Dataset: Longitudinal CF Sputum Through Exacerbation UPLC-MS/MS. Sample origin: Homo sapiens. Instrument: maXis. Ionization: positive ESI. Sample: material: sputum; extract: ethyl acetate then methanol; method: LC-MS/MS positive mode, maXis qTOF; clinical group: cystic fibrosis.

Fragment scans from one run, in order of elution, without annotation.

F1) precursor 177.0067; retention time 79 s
strong (>30%): 146.968 160.107 122.949 87.062 121.989 133.962 98.974 169.883 158.977 131.002
medium (5-30%): 99.124

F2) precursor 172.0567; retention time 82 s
strong (>30%): 116.930
medium (5-30%): 124.010 136.941 133.064

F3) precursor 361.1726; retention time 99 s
strong (>30%): 120.082 342.155 323.224 334.229 358.229 210.017 103.053 232.078 234.152 286.728 300.216 205.129 288.235 321.205 84.007 103.084 243.155 257.155 169.127 129.104 314.695 90.977 104.059 226.118 244.089 331.210 116.069 326.169

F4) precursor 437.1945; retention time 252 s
strong (>30%): 437.190 220.988 293.145 219.171 211.064 217.082
medium (5-30%): 339.218 203.108 251.859 418.099 287.158 91.057 112.993 232.109 363.160 131.002 319.192 360.091 269.088 388.040 389.087 201.109 215.053 112.073 115.055 259.176 261.093 315.179

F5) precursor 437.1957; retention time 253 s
strong (>30%): 437.192
medium (5-30%): 154.926 280.971 329.198 227.100 122.062 134.054 321.135 245.112 227.022 163.141 343.278 250.098 127.150 139.009 224.026 265.148 275.121 314.001 379.663 197.132 271.111 291.150 300.134 201.888 330.776 105.924 239.115

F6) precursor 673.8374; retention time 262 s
strong (>30%): 437.189 136.076 598.297 438.208 590.239 511.793 600.313 541.287 496.108 560.029 183.148 360.030 671.855 458.235 672.318 272.160 240.729 638.819 413.249 482.187 496.272 201.117 405.739 110.076 390.119 440.239 454.267 596.333

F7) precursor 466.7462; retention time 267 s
strong (>30%): 229.152 251.136 259.104 447.260 373.145 459.246 338.678 350.185
medium (5-30%): 418.253 337.743 336.779 348.122 462.879 339.665 120.084 402.819 115.040 317.131 443.157 390.890 252.134 316.186 260.104 355.666 433.066 300.133 270.980 133.082

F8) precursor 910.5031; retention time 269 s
strong (>30%): 425.277 486.236 229.147 682.364 876.305 398.973 907.481 487.238 856.983 169.136 86.965 261.109 851.699 216.093 252.124 622.339 285.198 543.219 584.292 230.113 433.207 654.341 835.461 426.059 295.141 345.156 426.322 803.482

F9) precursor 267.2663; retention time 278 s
strong (>30%): 131.002 181.068 96.021 107.057 132.006 222.961 226.162 133.964 107.085 212.030 135.120 157.004 147.042 213.100 149.009 156.066 156.967 201.050
medium (5-30%): 156.820 121.029 157.051

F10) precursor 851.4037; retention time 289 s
strong (>30%): 437.188 438.199
medium (5-30%): 807.986 439.194 552.238 184.072 318.158 162.973 640.172 618.824 676.767 194.003 371.146 743.167 407.198 628.839 680.881 775.473 355.216 528.069 737.177 127.038 683.343 237.113 674.373 700.782 287.735 563.758

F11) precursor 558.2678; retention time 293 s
strong (>30%): 437.188
medium (5-30%): 438.191 285.114 485.687 349.207 435.213 438.242 283.199 83.082 64.051 275.085 457.061 293.060 378.714 297.140 422.732 333.132 214.150 345.101 376.109 116.955 552.300 151.837 298.145 412.958 529.817 306.925 120.084

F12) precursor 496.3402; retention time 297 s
strong (>30%): 184.072 478.316 396.683 264.268 159.062 382.181 304.150 73.047 301.209 129.991 212.979 493.379 83.096 321.203 327.057 104.106 237.111 119.083 120.998 181.874 219.076 386.948 245.888 291.116 335.845 359.242 248.151 419.238

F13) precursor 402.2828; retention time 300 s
strong (>30%): 286.197 230.132 321.205
medium (5-30%): 174.074 162.948 287.197 127.089 251.111 115.978 169.078 251.947 175.067 373.091 129.090 219.972 231.113 259.088 218.929 216.040 257.110 235.148 324.229 259.956 268.866 359.239 363.196 402.289 95.084

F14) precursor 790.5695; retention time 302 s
strong (>30%): 605.547 184.073
medium (5-30%): 606.549 788.604 787.587 607.540 607.573 367.164 352.271 124.995 517.705 294.325 448.318 620.360 143.116 339.294 446.707 159.085 265.251 347.188 203.131 325.154 502.334 553.254 229.142 242.172 723.632 301.206

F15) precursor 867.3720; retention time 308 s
strong (>30%): 453.165 454.162
medium (5-30%): 455.172 211.131 690.929 325.150 331.978 134.169 370.032 415.224 437.196 438.193 455.234 531.640 546.328 702.183 68.932 448.175 456.189 604.544 450.379 373.283 267.130 571.283 578.933 628.500 115.038 268.295

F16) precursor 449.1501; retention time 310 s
strong (>30%): 337.020 393.082 163.012 338.028
medium (5-30%): 227.039 59.904 182.099 286.747 175.016 359.247 278.293 366.086 93.089 181.027 284.224 339.170 157.096 259.049 313.827 167.118 193.989 198.141 243.030 207.093 280.967 227.759 307.831 339.012

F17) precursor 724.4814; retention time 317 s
strong (>30%): 437.189 438.191
medium (5-30%): 439.201 187.107 515.299 101.114 543.561 448.229 282.172 307.051 436.695 290.929 421.309 234.283 196.008 713.443 254.806 337.260 261.108 281.014 229.151 353.176 354.680 357.235 392.925 464.497 597.300 721.276

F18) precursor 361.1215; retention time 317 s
strong (>30%): 73.880 174.069 152.195 205.111 232.069 216.125 290.166 243.247 123.119 146.190 257.991 350.687 209.041 170.093 46.023 230.104 332.105 110.074 126.977 189.082 229.160 248.098 271.137 282.192 210.112 97.101 119.840 270.142

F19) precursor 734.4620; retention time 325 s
strong (>30%): 437.192 438.196
medium (5-30%): 658.360 619.320 119.085 624.165 370.208 156.942 158.957 213.964 571.364 183.143 431.197 544.317 587.237 104.075 293.111 393.292 184.066 187.137 307.151 343.204 439.199 191.191 314.176 584.171 625.269 291.245

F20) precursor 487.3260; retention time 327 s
strong (>30%): 487.323
medium (5-30%): 217.918 206.047 273.889 63.025 249.146 119.088 331.066 473.327 181.119 207.895 160.042 350.170 96.959 331.211 234.025 282.918 217.120 446.236 484.912 351.261 394.354 445.291 101.141 192.042 332.896 363.289 310.185

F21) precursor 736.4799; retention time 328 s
strong (>30%): 437.191 438.197
medium (5-30%): 439.199 424.730 212.144 136.072 502.255 437.135 509.668 532.104 471.214 319.185 443.040 119.964 107.964 177.105 292.281 321.125 480.346 184.074 436.160 727.437 326.285 327.219 337.331 338.658 520.274 433.969

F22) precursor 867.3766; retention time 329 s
strong (>30%): 453.162 454.170
medium (5-30%): 455.165 437.192 456.160 259.100 442.215 438.193 224.818 238.263 137.085 492.897 420.399 436.533 411.681 312.154 350.251 256.737 404.182 779.455 319.252 333.175 372.173 385.349 853.027
weak (<5%): 184.080 321.181 375.465

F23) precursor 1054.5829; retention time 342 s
strong (>30%): 358.173
medium (5-30%): 298.231 104.108 471.251 355.861 605.533 229.163 359.180 599.372 144.060 373.183 239.856 311.250 532.333 747.914 304.667 377.170 687.337 221.873 919.074 296.197 438.201 770.303 1000.048 437.190 424.897 991.243 320.372

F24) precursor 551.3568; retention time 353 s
strong (>30%): 551.351 184.072 509.093 336.141 319.199 337.184 189.123 367.294 128.950 349.114 376.136 428.917 296.872 305.971 426.215 313.197 350.967 489.306 514.262 270.185 394.650 440.044
medium (5-30%): 185.075 231.010 269.966 390.104 499.210 107.057

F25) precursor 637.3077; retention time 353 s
strong (>30%): 581.245 582.246 525.173 437.195 357.224 139.088 393.084 243.937 368.163 637.301 433.721 512.271 447.922
medium (5-30%): 364.361 372.051 457.171 502.268 184.072 337.010 515.706 149.987 427.106 414.224 499.268 267.166 384.089 222.110 320.127

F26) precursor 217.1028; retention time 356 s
strong (>30%): 131.000 174.135 112.991 146.094 189.112 122.956 148.113 133.962 207.087 183.067 163.070 185.107 110.038 59.923
medium (5-30%): 137.004 156.922 152.941

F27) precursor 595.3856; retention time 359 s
strong (>30%): 595.380
medium (5-30%): 438.835 437.200 143.097 250.951 139.109 561.099 355.081 125.957 407.745 440.019 581.458 339.313 441.196 368.721 511.604 439.291 553.329 213.016 378.067 500.865 301.130 135.086 157.094 364.292 462.195 491.195 578.073

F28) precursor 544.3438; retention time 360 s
strong (>30%): 184.071
medium (5-30%): 485.260 339.284 366.258 258.106 421.910 394.986 66.923 378.195 185.073 395.482 451.487 343.178 167.978 368.438 379.259 104.889 413.783 537.868 131.157 143.126 305.137 386.967 437.196 506.225 122.923 176.994 368.259

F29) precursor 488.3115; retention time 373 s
strong (>30%): 445.268 446.299 446.259 337.322 176.991 377.143 98.124 297.123 318.311 365.298 135.021 296.143 300.930 422.126 191.023 420.844 178.056 311.180 428.138 146.997 226.237 363.120 144.012 243.095 273.138 348.902 453.225 111.117

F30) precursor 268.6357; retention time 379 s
strong (>30%): 136.933 228.977 118.918 118.986 162.928 124.019 156.935 251.118 97.993 105.074 133.967 141.023 184.072 62.027 185.045 226.935 198.128 229.233 99.047 133.058 233.015 167.115 50.896 219.984 84.060 181.998 174.024 195.005

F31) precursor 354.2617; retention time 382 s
strong (>30%): 184.073 136.929 125.001 185.080 340.857 183.106 292.087 195.044 285.170 131.908 105.109 140.917 200.123 193.057 243.111 98.035 207.039 235.051 279.037 165.085 305.071 142.940 152.011 171.111 264.132 126.000 213.249 303.194

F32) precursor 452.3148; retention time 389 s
strong (>30%): 449.288 86.020 340.259 173.128 280.298 324.229 279.204 273.991 223.140 272.164 325.936 296.184 391.209 269.960 328.138 450.241 278.155 312.146 450.283 107.970 152.141 431.351 105.071 139.072 227.133 255.251 320.936 262.963

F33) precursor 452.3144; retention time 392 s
strong (>30%): 280.295 281.304 298.302
medium (5-30%): 283.181 323.109 156.014 341.230 155.008 184.071 337.199 356.214 112.987 252.187 449.273 195.964 195.130 352.153 374.079 244.303 370.254 175.144 359.178 182.911 354.051 378.273 435.300 99.896 172.950

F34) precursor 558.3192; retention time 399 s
strong (>30%): 417.297 321.196 372.178 125.835
medium (5-30%): 305.234 425.242 133.089 163.113 149.131 105.103 366.418 453.263 169.096 274.149 386.991 185.070 212.840 279.127 134.998 406.284 556.376 499.286 313.212 156.141 205.120 301.127 372.266 216.918

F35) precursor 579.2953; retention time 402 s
strong (>30%): 301.136
medium (5-30%): 302.146 341.125 541.113 479.313 152.988 245.249 262.151 398.973 142.088 177.018 563.141 82.931 319.154 277.074 300.364 261.845 375.173 113.042 291.147 511.285 468.670 543.116 109.108 299.865 121.106 173.071 249.255

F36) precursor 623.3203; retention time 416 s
strong (>30%): 341.301 283.019 443.246 349.182 623.317 265.003 184.072 203.048 461.261 177.055 470.743 375.234 310.255 404.222
medium (5-30%): 319.935 199.081 414.673 350.304 444.729 104.073 200.872 293.183 334.825 254.178 284.023 618.815 227.955 249.111

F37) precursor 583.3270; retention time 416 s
strong (>30%): 473.144 341.298 155.012 293.175 313.207
medium (5-30%): 339.848 398.734 260.200 294.171 155.116 405.791 522.290 565.309 411.311 233.213 311.258 433.302 249.303 286.273 318.187 343.307 196.979 504.289 267.257 398.083 419.189 465.961 540.121

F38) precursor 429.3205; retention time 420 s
strong (>30%): 429.317
medium (5-30%): 165.088 311.292 359.132 381.688 343.185 384.818 313.859 376.854 136.179 303.232 273.119 305.067 118.923 219.209 331.210 423.238 369.691 197.146 199.030 313.222 318.843 370.024 419.108 299.324 410.028 167.069 339.220

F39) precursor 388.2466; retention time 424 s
strong (>30%): 343.200 147.112 276.125 125.097 139.109 184.180 277.137 175.110 150.131 162.943 261.131 311.183 183.102 254.054 299.062 97.064 225.045 104.102 119.087 134.095 186.159 364.076 217.097 331.171 319.209 91.055 133.100 163.012

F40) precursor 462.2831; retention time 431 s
strong (>30%): 248.126 462.281 460.263 350.152 400.244 266.138 351.152 159.069 323.218 175.149 207.075 208.118 449.523 133.084 148.071 164.149 227.153 105.115 310.948 245.863 88.061 136.927 191.111 286.987 372.046 434.346 149.017 181.119

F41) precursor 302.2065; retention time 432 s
strong (>30%): 161.128 136.931 247.090 57.022 125.113 213.045 266.919 129.823 197.976 118.968 153.126 91.055 286.967 95.086 130.997 157.106 169.057 123.894 188.112 203.096 252.247 210.969 118.920 185.042
medium (5-30%): 120.005 133.907 133.953 275.160

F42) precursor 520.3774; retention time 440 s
strong (>30%): 372.261 518.857 517.318 502.349 518.347 390.771 402.300 374.721 249.305 381.769 271.101 339.218 388.302 171.004 451.968 392.771 379.764 488.962 203.128 515.692 395.460 251.108 371.253 402.248 460.037 477.715 303.242 76.982

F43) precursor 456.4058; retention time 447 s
strong (>30%): 456.401 223.962 123.119 137.131 144.100
medium (5-30%): 406.144 360.793 249.856 337.199 226.139 325.207 237.000 257.062 304.002 367.202 154.945 196.137 140.919 313.203 314.297 357.687 269.065 313.299 370.283 397.293 197.127 257.247 174.152

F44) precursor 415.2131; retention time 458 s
strong (>30%): 136.929 339.217 173.112 303.183 162.946 112.132 118.925 158.178 134.066 225.033 165.105 285.170 373.275 287.176 372.281 124.999 239.078 300.199 413.111 155.103 343.178 323.187 334.097 295.195 319.266 391.113 58.955 195.958

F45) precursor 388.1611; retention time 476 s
strong (>30%): 213.127 175.146 147.119 236.878 121.899 165.034 289.066 343.190 219.172 293.173 238.903 347.213 243.185 323.220 342.232 95.086 325.211 375.153 331.208 360.793 374.152 289.293 295.184 348.193 330.176 184.016 267.150 385.181

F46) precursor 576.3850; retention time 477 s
strong (>30%): 576.389 573.430 144.084 548.390 127.119 166.096 426.818 542.231 424.815 119.085 574.328 184.070 158.095 173.092 515.390 200.002 111.117 509.314 420.322 393.272 424.713 454.123 195.099 204.181 347.143 421.248 522.054 522.549

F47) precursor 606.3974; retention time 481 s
strong (>30%): 366.136 604.388 603.443 606.390 335.209 308.142 603.386 187.088 291.109 264.009 354.186 337.261 352.229 421.285 166.091 467.950 129.864 446.786 168.068 291.204 447.333 204.087 193.129 267.166 576.810 344.214 477.199 579.460

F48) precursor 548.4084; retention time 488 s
strong (>30%): 548.404 530.394 271.170 546.383 529.392 165.160 489.314 394.399 405.777 119.084 169.189 339.214 378.218 398.281 97.103 352.194 222.193 228.096 130.923 371.238 526.996 434.293 478.324 177.107 385.751 386.275 391.267 399.751

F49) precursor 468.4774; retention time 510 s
strong (>30%): 226.248 468.475 269.245 254.281
medium (5-30%): 244.256 241.214 227.256 255.286 228.255 210.103 171.063 150.089 245.261 153.053 85.941 144.918 175.031 121.053 339.218 113.033 91.867 276.092 466.265 270.245 216.189 163.189 213.179 229.084

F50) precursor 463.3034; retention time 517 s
strong (>30%): 463.302 194.118 176.104
medium (5-30%): 222.114 109.846 141.160 288.202 131.084 151.112 204.093 351.243 73.003 181.068 349.236 351.176 339.222 445.375 223.113 234.890 147.112 290.157 338.208 359.167 366.277 156.153 167.110 182.188 225.049

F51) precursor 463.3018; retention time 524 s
strong (>30%): 463.299 351.178 222.108 194.110 286.291 385.166 461.351 126.065 149.105 163.149 403.275 148.112 152.028 162.071 289.199 353.197 340.663 231.951 256.123 392.953 394.295 150.087 97.968 179.072 212.121 139.037 165.098 241.063
